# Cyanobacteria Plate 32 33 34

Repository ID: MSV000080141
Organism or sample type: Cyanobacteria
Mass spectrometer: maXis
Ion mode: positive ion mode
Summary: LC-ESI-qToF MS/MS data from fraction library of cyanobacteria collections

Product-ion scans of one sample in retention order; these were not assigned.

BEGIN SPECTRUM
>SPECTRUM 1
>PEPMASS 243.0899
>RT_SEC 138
241.1095  3
203.1031  7
183.0674  4
173.0993  8
168.1080  6
167.1037  100
166.8997  3
164.0946  7
155.0894  22
146.0854  14
144.9962  3
136.0643  3
134.9806  4
125.0140  3
END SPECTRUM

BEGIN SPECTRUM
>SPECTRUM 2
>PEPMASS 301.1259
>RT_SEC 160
301.1267  19
299.1654  9
299.1090  6
226.1109  8
225.1093  100
223.1321  5
222.1010  16
219.1018  5
213.0965  15
207.0982  15
204.0894  11
189.0929  6
183.1183  3
178.0920  6
167.0665  5
161.0959  4
161.0554  5
157.0690  7
155.1057  4
151.1086  3
147.0798  6
137.0628  6
133.0624  4
130.0471  6
123.1179  4
117.0678  7
111.0413  6
109.0619  5
END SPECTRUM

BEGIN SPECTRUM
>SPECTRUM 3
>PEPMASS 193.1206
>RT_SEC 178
193.1201  100
191.1405  5
191.1091  3
178.0757  3
175.0732  5
165.1277  4
163.0668  3
162.0498  3
161.0440  3
149.0937  6
149.0379  3
147.1211  3
147.0780  4
137.0950  3
135.1176  3
135.0821  4
133.1016  6
133.0646  2
130.0721  3
128.0622  3
121.0645  3
119.0849  4
117.0694  3
109.1009  3
109.0642  4
107.0825  4
105.0715  4
103.0548  3
END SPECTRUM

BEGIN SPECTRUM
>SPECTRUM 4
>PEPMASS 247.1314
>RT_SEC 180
247.1310  100
231.1381  5
231.1016  4
205.1199  4
193.0867  4
189.0878  6
185.1278  5
161.1290  3
161.0955  5
159.1157  7
157.1001  5
155.0874  3
153.1273  3
149.0921  7
147.1149  3
147.0801  5
146.0680  5
145.1004  7
135.0814  4
135.0476  3
128.0642  6
127.0397  4
123.0433  4
121.0656  4
119.0850  5
109.1000  5
107.0477  4
105.0698  5
END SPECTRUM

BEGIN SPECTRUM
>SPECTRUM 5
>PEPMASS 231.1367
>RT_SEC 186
231.1355  100
216.1125  7
215.1396  6
177.0898  5
173.0949  12
172.0922  5
171.0809  5
168.0922  9
167.0853  10
159.0818  7
157.0991  8
150.0627  5
145.1012  6
145.0655  9
137.0951  8
129.0668  8
128.0626  6
123.0795  10
121.0991  9
121.0656  5
119.0877  6
109.1013  7
109.0633  5
END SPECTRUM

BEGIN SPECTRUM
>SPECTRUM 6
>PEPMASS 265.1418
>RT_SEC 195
265.1432  100
263.1655  15
249.1444  9
247.1311  9
245.1570  8
223.1315  8
207.1362  7
205.1563  8
205.1248  7
203.1437  9
199.1478  11
189.0929  7
187.1471  10
181.1210  6
165.1281  12
163.1136  7
159.1171  8
159.0795  7
151.0760  7
150.1004  7
149.0590  7
145.1046  11
135.1146  7
133.1004  7
129.0667  8
123.0812  12
121.1009  6
109.1022  12
END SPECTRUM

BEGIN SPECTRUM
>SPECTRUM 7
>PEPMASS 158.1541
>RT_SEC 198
158.1537  100
102.0901  10
END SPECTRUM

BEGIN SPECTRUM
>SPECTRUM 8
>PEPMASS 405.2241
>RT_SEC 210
405.2264  100
403.2113  18
403.1697  13
389.2001  8
271.1697  11
247.1763  8
223.1307  12
215.1456  11
213.1270  8
207.1387  15
203.1039  9
191.1421  13
181.1228  10
179.0701  13
177.1268  13
175.0731  11
173.1288  9
165.1306  9
163.1100  13
161.0982  9
137.0962  10
135.1140  9
127.1113  8
123.1161  13
123.0813  9
119.0854  13
109.1032  13
109.0644  8
END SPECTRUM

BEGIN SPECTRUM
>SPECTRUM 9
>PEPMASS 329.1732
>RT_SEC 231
329.1721  100
327.1529  4
311.1520  7
285.1820  6
271.1952  6
253.1596  6
251.1737  4
237.1282  7
231.1399  4
215.1783  7
215.1385  4
211.0622  4
207.1428  4
203.1498  6
193.1269  4
191.1386  6
189.1642  4
179.0740  4
173.1354  10
165.1279  4
163.0788  4
157.1021  7
125.0604  5
119.0840  6
109.1032  9
END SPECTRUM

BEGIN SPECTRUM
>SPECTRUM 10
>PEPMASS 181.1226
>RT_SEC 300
181.1217  100
163.1107  11
135.1152  33
121.0999  5
119.0833  5
110.1016  5
107.0839  13
105.0715  9
103.0561  5
93.0710  7
END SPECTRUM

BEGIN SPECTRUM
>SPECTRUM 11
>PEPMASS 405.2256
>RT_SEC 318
405.2232  100
403.2397  9
403.1623  6
385.2370  9
327.1564  5
268.1266  6
267.1225  19
205.0846  9
199.1447  5
195.1016  12
191.1098  5
189.0914  6
177.0899  8
175.1129  9
163.0753  5
145.1039  6
135.0800  6
109.0998  17
END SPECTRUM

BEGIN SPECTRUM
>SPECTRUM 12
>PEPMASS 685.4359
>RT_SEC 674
685.4363  100
END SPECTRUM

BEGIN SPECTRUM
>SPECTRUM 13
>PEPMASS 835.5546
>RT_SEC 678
835.5526  100
709.4048  5
173.0779  7
END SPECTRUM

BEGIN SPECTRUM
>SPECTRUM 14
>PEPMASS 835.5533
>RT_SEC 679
835.5540  100
563.3521  6
495.2780  7
169.0999  5
END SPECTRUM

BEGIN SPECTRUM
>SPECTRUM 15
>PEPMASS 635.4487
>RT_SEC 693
635.4483  100
END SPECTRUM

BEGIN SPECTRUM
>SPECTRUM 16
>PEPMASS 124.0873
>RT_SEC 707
124.0866  100
110.0850  5
END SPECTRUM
